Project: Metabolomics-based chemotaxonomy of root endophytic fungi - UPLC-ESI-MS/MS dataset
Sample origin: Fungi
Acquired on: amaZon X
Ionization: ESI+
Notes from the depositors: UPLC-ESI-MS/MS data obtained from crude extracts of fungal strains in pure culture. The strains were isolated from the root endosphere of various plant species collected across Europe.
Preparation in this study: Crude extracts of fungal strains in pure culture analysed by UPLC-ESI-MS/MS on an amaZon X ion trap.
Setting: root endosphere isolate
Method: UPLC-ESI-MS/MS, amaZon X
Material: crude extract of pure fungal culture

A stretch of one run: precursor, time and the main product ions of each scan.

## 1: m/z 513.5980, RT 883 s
469.000   100; 485.032   74; 495.348   36; 283.193   29; 494.976   29; 486.043   24; 444.982   20; 366.994   19; 470.210   18; 436.992   18; 467.978   17; 442.866   17; 496.037   16; 403.867   15; 469.979   14; 456.958   14; 454.078   13; 494.421   13

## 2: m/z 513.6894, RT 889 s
485.050   100; 283.230   37; 486.048   34; 494.964   29; 256.275   27; 471.012   23; 327.154   15; 468.994   15; 495.968   14; 470.116   10; 262.075   9; 495.379   9; 436.320   9; 202.192   8; 457.078   7; 472.350   7; 453.053   7; 284.264   7

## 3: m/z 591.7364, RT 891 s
589.340   100; 310.329   31; 575.350   30; 503.962   22; 573.364   22; 336.994   22; 572.544   17; 447.333   16; 395.145   15; 583.170   15; 365.126   13; 547.077   13; 574.471   13; 531.107   12; 403.263   12; 313.184   12; 387.259   12; 437.107   11

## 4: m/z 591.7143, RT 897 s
589.315   100; 309.308   24; 572.486   19; 574.417   19; 461.456   18; 449.196   17; 573.108   16; 437.172   16; 419.386   15; 575.289   14; 421.336   14; 329.022   13; 310.347   12; 387.413   12; 290.879   12; 348.397   11; 575.478   11; 531.266   10

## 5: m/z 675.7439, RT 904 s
541.290   100; 389.142   55; 419.145   48; 390.258   27; 542.282   26; 657.311   22; 420.132   17; 645.330   15; 658.385   12; 285.103   9; 543.267   7; 646.303   5; 563.213   5; 651.866   5; 362.116   3; 223.123   3; 647.418   3; 595.303   3

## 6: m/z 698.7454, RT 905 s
501.316   100; 385.242   52; 519.269   47; 653.264   42; 502.315   38; 654.300   21; 520.281   19; 533.199   10; 386.251   10; 652.468   7; 517.263   6; 653.454   6; 515.405   5; 653.848   4; 534.289   4; 532.611   4; 383.243   4; 387.322   3

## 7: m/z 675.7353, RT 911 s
419.134   100; 541.268   86; 336.212   53; 389.207   52; 542.348   39; 673.532   36; 420.139   31; 673.923   26; 563.319   23; 390.093   20; 549.126   20; 645.337   19; 657.248   18; 337.078   17; 657.503   16; 504.344   15; 673.684   14; 396.210   14

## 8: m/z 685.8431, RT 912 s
681.373   100; 678.528   98; 683.323   90; 524.272   75; 594.875   74; 677.084   64; 682.339   63; 380.190   63; 358.278   61; 669.494   59; 680.681   58; 568.245   58; 676.237   57; 679.437   54; 680.460   52; 561.178   49; 419.259   47; 627.355   47

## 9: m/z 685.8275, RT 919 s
473.834   100; 654.334   61; 618.897   58; 553.288   55; 549.804   46; 515.335   36; 627.648   34; 566.928   28; 428.047   9

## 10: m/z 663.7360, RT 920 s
607.331   100; 551.271   58; 608.284   36; 552.235   24; 495.258   10; 609.316   8; 496.251   5; 553.249   3; 607.874   1; 608.711   1

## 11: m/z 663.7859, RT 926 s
607.292   100; 551.276   58; 608.291   38; 552.271   23; 495.289   15; 609.248   6; 553.244   5; 496.289   3; 497.279   2; 551.770   1

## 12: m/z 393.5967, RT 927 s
268.147   100; 269.160   40; 267.133   19; 335.254   16; 270.142   8; 199.101   8; 251.143   7; 265.097   5; 291.124   5; 225.085   5; 213.207   5; 241.077   5; 211.166   4; 309.158   4; 323.225   3; 237.132   3; 173.051   3; 375.180   3

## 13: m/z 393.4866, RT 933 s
268.140   100; 269.135   32; 267.149   28; 335.240   11; 251.192   8; 211.182   8; 270.135   8; 283.193   6; 337.227   6; 336.262   6; 375.229   5; 199.060   5; 249.082   4; 229.075   4; 187.168   4; 195.150   4; 349.169   4; 376.257   4

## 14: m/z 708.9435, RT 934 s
663.401   100; 664.334   46; 607.324   27; 608.319   10; 665.391   8; 663.931   4; 551.324   3; 641.468   2; 702.963   2; 705.861   2; 706.600   2; 628.992   1; 609.356   1; 706.431   1; 697.392   1; 527.928   1; 696.618   1; 701.979   1

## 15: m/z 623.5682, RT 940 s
621.389   100; 621.571   35; 341.347   35; 313.212   24; 577.488   18; 491.277   16; 595.423   14; 415.232   14; 603.587   12; 603.309   12; 337.250   11; 349.073   11; 505.326   10; 329.100   10; 604.134   10; 302.054   10; 575.431   10; 605.105   10

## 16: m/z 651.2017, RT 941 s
649.493   100; 553.288   4; 632.490   4; 545.277   3; 631.280   3; 616.318   3; 358.085   2; 395.271   2; 618.279   2; 313.343   2; 637.272   2; 485.192   2; 633.284   2; 564.647   2; 413.301   2; 511.285   2; 474.241   2; 599.296   2

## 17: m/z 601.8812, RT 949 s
349.161   100; 559.209   17; 350.152   17; 459.357   13; 283.314   10; 599.485   10; 313.066   8; 535.312   7; 515.222   7; 269.203   6; 545.452   6; 585.172   6; 541.287   5; 265.277   5; 416.218   5; 293.049   4; 584.451   4; 575.240   4

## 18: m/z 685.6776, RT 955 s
683.337   100; 683.583   78; 603.343   77; 681.472   65; 681.136   64; 680.578   63; 525.924   56; 640.332   55; 583.371   54; 496.336   54; 597.836   48; 489.048   48; 679.380   45; 395.268   45; 525.241   45; 641.360   44; 438.241   41; 643.294   39

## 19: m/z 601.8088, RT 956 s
349.194   100; 559.255   56; 350.197   36; 269.192   26; 585.185   23; 283.207   20; 515.209   18; 582.206   18; 459.235   15; 557.203   15; 560.130   14; 421.263   13; 584.587   12; 578.681   11; 541.249   10; 542.057   10; 313.048   9; 545.253   9

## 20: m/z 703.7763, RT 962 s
419.100   100; 569.299   99; 389.088   83; 570.202   41; 685.450   36; 570.466   29; 390.181   25; 686.411   24; 673.418   22; 689.754   17; 474.709   15; 697.473   11; 337.365   11; 563.209   10; 571.259   10; 662.897   10; 201.147   10; 349.116   8

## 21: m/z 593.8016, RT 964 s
509.210   100; 592.285   100; 589.369   79; 577.074   59; 522.303   57; 437.080   49; 448.289   48; 331.140   45; 551.250   44; 567.306   43; 584.772   43; 576.422   40; 469.246   39; 305.209   39; 591.341   38; 515.240   37; 510.173   37; 534.285   36

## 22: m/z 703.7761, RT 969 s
699.172   100; 569.344   99; 389.166   84; 419.152   80; 698.877   71; 699.417   66; 699.626   64; 701.396   50; 570.356   45; 697.728   23; 666.627   22; 685.280   20; 285.193   17; 643.367   16; 676.984   15; 447.193   15; 690.554   15; 700.137   15

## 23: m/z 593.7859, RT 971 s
591.357   100; 437.183   73; 576.468   71; 509.128   64; 309.236   59; 547.374   56; 331.099   54; 553.244   46; 590.339   45; 469.307   45; 577.305   43; 524.269   43; 365.219   43; 567.204   41; 589.249   39; 495.190   38; 485.116   37; 251.022   35

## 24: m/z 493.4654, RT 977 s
381.252   100; 382.226   18; 269.112   13; 270.256   2; 271.188   1

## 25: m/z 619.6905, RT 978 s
416.338   100; 374.326   34; 417.431   31; 602.379   31; 603.391   27; 437.257   26; 365.163   19; 393.241   19; 381.234   18; 534.479   18; 529.051   16; 600.324   16; 575.186   15; 430.172   15; 573.057   14; 489.334   11; 574.428   11; 527.678   11

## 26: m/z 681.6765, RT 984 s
561.305   100; 663.312   56; 543.340   47; 562.267   42; 545.385   34; 677.343   31; 664.425   29; 560.766   21; 544.247   14; 546.232   13; 279.223   13; 259.044   13; 663.025   13; 679.453   12; 251.029   11; 663.912   11; 665.308   11; 411.247   11

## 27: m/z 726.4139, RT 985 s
681.360   100; 682.348   33; 724.400   12; 724.908   6; 561.295   6; 724.680   5; 413.287   3; 543.143   3; 547.308   2; 664.340   2; 562.265   2; 663.272   2; 545.362   2; 659.104   2; 411.243   2; 543.399   2; 467.196   2; 546.391   1

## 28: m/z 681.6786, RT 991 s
679.478   100; 677.400   80; 543.336   77; 561.260   73; 676.860   69; 663.330   66; 664.414   51; 545.325   35; 562.193   31; 525.263   26; 663.093   24; 678.386   24; 677.592   21; 425.991   19; 342.151   18; 663.605   18; 243.096   17; 472.772   17

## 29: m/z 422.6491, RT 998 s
336.247   100; 337.274   37; 134.105   28; 148.111   10; 350.253   8; 322.297   8; 351.264   8; 338.211   6; 296.231   4; 162.070   3; 323.180   2; 364.251   2; 239.159   2; 365.236   2; 176.146   2; 324.293   2; 352.353   1; 378.219   1

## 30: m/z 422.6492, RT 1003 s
336.257   100; 337.244   25; 148.097   13; 134.104   12; 350.257   9; 322.237   7; 351.256   7; 323.255   3; 364.246   3; 338.187   3; 365.256   2; 296.216   2; 162.131   2; 135.131   1; 352.201   1; 120.064   1; 238.987   1; 392.304   1

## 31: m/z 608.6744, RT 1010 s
606.352   100; 605.344   21; 317.053   19; 354.944   12; 322.209   12; 318.991   11; 605.006   11; 590.709   10; 604.587   9; 491.303   9; 594.272   8; 547.397   8; 211.022   8; 365.209   8; 411.303   7; 578.491   7; 409.240   6; 604.210   6

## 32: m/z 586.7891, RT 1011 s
530.348   100; 474.306   48; 531.260   34; 475.317   14; 532.343   6; 476.326   5; 530.853   3

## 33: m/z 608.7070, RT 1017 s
467.328   100; 589.240   98; 354.973   87; 539.393   74; 482.585   64; 551.404   62; 273.022   59; 547.397   58; 345.365   52; 457.116   50; 271.178   49; 512.178   47; 225.022   45; 489.236   43; 379.340   41; 550.397   40; 606.404   39; 365.259   38

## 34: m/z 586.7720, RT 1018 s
530.314   100; 474.293   48; 531.299   26; 475.249   18; 532.305   4; 476.382   3; 530.717   2; 532.086   2; 387.022   1; 418.211   1; 393.155   1

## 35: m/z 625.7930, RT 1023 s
579.499   100; 580.466   36; 492.295   10; 493.277   8; 581.519   8; 339.310   7; 492.793   5; 507.344   4; 313.287   4; 505.276   4; 506.831   4; 505.809   4; 506.341   3; 493.753   3; 494.374   3; 415.148   3; 623.436   2; 387.169   2

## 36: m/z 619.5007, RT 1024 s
617.406   100; 437.261   33; 438.197   27; 499.301   25; 339.271   24; 603.286   22; 600.432   17; 575.339   17; 599.303   17; 318.289   15; 307.171   15; 601.430   14; 435.898   14; 533.487   13; 467.361   13; 365.345   13; 557.224   12; 345.137   12

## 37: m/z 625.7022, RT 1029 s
579.501   100; 580.479   45; 492.306   11; 581.493   10; 506.310   6; 493.361   6; 341.267   5; 492.831   4; 387.131   3; 313.146   3; 301.156   3; 507.268   3; 515.594   3; 595.268   3; 506.803   3; 505.885   3; 355.213   3; 339.116   3

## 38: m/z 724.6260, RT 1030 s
720.736   100; 721.127   68; 721.440   48; 720.456   24; 722.419   23; 721.706   22; 561.325   15; 711.873   13; 721.935   13; 545.350   12; 719.458   11; 653.311   10; 455.271   10; 718.149   10; 684.647   10; 497.205   10; 575.336   10; 380.234   10

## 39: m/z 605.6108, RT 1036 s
561.196   100; 560.303   98; 517.441   85; 516.227   68; 586.462   65; 255.194   57; 437.199   52; 518.425   50; 515.290   40; 588.315   39; 559.350   38; 458.272   37; 589.512   36; 586.627   35; 587.226   35; 562.289   33; 419.050   33; 349.330   32

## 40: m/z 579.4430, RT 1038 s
577.278   100; 575.351   80; 397.281   76; 562.597   72; 560.439   58; 296.308   57; 563.464   46; 257.072   36; 561.512   35; 301.004   28; 557.046   27; 438.334   26; 517.427   24; 561.162   23; 239.165   23; 265.197   21; 267.081   21; 335.085   20

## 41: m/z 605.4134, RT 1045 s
561.229   100; 603.419   94; 560.296   91; 437.063   79; 586.222   66; 269.103   59; 461.063   55; 542.173   49; 247.234   47; 569.246   44; 588.338   42; 587.417   38; 456.495   36; 322.232   33; 265.167   33; 314.169   32; 586.636   31; 599.554   31

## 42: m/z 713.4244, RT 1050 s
709.643   100; 711.417   81; 695.300   68; 710.501   59; 709.952   51; 696.290   43; 710.177   34; 708.586   32; 707.464   22; 706.789   19; 526.317   17; 429.286   16; 658.325   16; 706.392   15; 678.900   15; 678.474   15; 665.426   15; 682.085   15

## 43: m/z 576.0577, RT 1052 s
265.242   100; 574.419   76; 441.368   25; 531.307   22; 552.359   22; 556.242   22; 533.116   20; 554.460   20; 263.211   19; 573.896   19; 535.611   19; 247.111   17; 339.231   16; 469.522   16; 531.079   16; 517.366   15; 534.174   15; 472.178   14

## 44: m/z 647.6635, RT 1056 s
441.248   100; 591.310   52; 385.166   26; 442.264   25; 592.318   19; 347.123   14; 329.120   13; 386.214   9; 535.232   7; 291.020   7; 593.348   5; 273.073   4; 235.048   4; 330.129   3; 479.237   3; 348.241   2; 536.174   2; 424.225   2

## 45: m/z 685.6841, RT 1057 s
429.024   100; 675.173   38; 683.594   31; 355.011   26; 674.629   25; 674.901   23; 430.085   22; 654.247   16; 666.371   14; 430.951   14; 671.025   13; 674.304   12; 655.432   12; 667.529   11; 666.681   11; 675.528   11; 669.709   11; 681.520   11

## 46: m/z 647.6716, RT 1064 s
441.248   100; 591.318   45; 385.223   41; 442.252   28; 592.330   19; 329.165   16; 347.110   15; 386.218   11; 291.069   9; 235.014   5; 273.039   5; 443.258   4; 367.107   4; 403.166   4; 292.114   4; 423.186   4; 348.126   3; 479.133   3

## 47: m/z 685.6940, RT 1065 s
429.034   100; 430.072   50; 683.519   46; 666.482   39; 666.711   34; 667.628   27; 354.930   23; 431.028   21; 640.293   17; 674.850   16; 674.313   15; 640.641   15; 648.482   13; 622.440   13; 655.398   12; 674.536   12; 663.290   10; 668.179   10

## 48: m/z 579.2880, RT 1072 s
561.283   100; 341.304   71; 265.212   56; 239.162   56; 503.453   47; 423.024   40; 568.151   39; 577.335   38; 560.182   37; 563.429   36; 480.021   36; 558.053   35; 513.469   35; 313.234   33; 296.235   33; 555.402   31; 557.516   30; 560.495   29

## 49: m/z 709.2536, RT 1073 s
693.311   100; 695.261   57; 694.265   52; 653.199   26; 707.547   16; 663.422   13; 655.221   10; 654.199   10; 664.364   7; 631.359   5; 571.067   3; 691.330   3; 521.121   3; 690.512   3; 441.242   3; 639.181   3; 573.207   3; 692.831   2

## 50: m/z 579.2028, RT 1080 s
561.257   100; 562.111   50; 560.953   35; 520.633   31; 537.445   25; 239.015   24; 341.295   23; 562.411   20; 560.545   17; 569.704   16; 563.007   16; 577.436   16; 266.189   15; 342.373   14; 559.188   14; 560.008   14; 532.560   13; 556.408   13

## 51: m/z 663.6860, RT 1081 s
607.286   100; 551.264   60; 608.284   39; 552.234   23; 495.235   10; 549.226   7; 550.320   5; 609.339   5; 553.278   4; 496.258   4; 609.026   3; 647.266   3; 336.081   3; 497.244   3; 608.666   2; 551.769   2; 641.239   2; 449.215   2

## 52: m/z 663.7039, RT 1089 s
607.320   100; 551.242   66; 608.316   40; 552.273   30; 495.252   16; 647.341   9; 496.204   8; 609.293   7; 549.291   6; 551.675   6; 550.270   5; 641.138   4; 648.288   4; 553.223   3; 416.817   3; 336.161   3; 608.831   2; 607.713   2

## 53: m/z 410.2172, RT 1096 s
283.166   100; 190.071   89; 162.066   29; 284.198   26; 288.772   17; 382.975   15; 134.096   14; 289.060   12; 287.136   7; 163.050   6; 377.334   6; 387.289   6; 386.759   6; 387.932   6; 392.341   5; 365.329   5; 318.727   5; 384.781   5

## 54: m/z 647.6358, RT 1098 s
441.246   100; 591.295   44; 592.295   22; 385.253   20; 442.205   19; 600.541   16; 601.553   15; 329.104   14; 616.858   12; 291.152   12; 234.988   9; 624.452   9; 423.241   9; 443.300   9; 631.283   8; 347.126   7; 588.484   7; 549.109   6

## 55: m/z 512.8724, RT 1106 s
485.548   100; 437.215   92; 492.135   81; 490.845   78; 493.586   65; 491.243   64; 484.782   63; 504.656   57; 455.268   53; 495.752   52; 492.719   50; 495.057   49; 435.223   48; 497.697   45; 507.094   42; 489.941   41; 486.361   41; 505.771   41

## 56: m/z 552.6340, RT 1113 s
361.908   100; 491.233   16; 523.698   15; 523.353   15; 362.880   14; 492.132   13; 493.340   13; 455.208   12; 473.727   11; 491.858   10; 489.688   9; 359.908   9; 494.435   9; 474.205   8; 492.671   8; 510.121   8; 513.315   8; 494.990   8

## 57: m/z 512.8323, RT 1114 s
485.690   100; 491.993   96; 491.130   91; 493.043   88; 491.430   86; 455.190   86; 435.225   79; 492.500   76; 486.892   72; 511.224   67; 495.086   65; 507.857   64; 491.660   63; 504.918   58; 494.711   57; 497.513   56; 437.151   56; 498.488   56

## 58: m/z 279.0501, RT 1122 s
218.978   100; 257.953   66; 275.945   61; 259.790   38; 220.206   30; 258.944   28; 237.913   26; 243.133   26; 222.084   26; 276.758   26; 180.064   23; 184.147   23; 263.201   23; 236.900   22; 260.832   21; 276.155   20; 153.031   20; 245.147   20

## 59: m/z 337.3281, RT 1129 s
205.065   100; 267.069   73; 189.002   67; 293.834   54; 249.074   35; 231.070   29; 310.823   17; 275.804   15; 143.049   14; 291.796   13; 224.974   13; 321.244   12; 268.050   12; 252.873   9; 206.153   9; 303.298   9; 317.911   8; 321.752   8

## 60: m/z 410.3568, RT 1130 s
283.142   100; 190.067   49; 162.102   31; 382.989   20; 289.001   17; 284.115   14; 388.446   11; 388.875   9; 389.378   7; 191.019   6; 336.134   6; 384.288   5; 134.105   5; 390.442   5; 163.079   4; 387.155   4; 407.660   4; 387.983   4
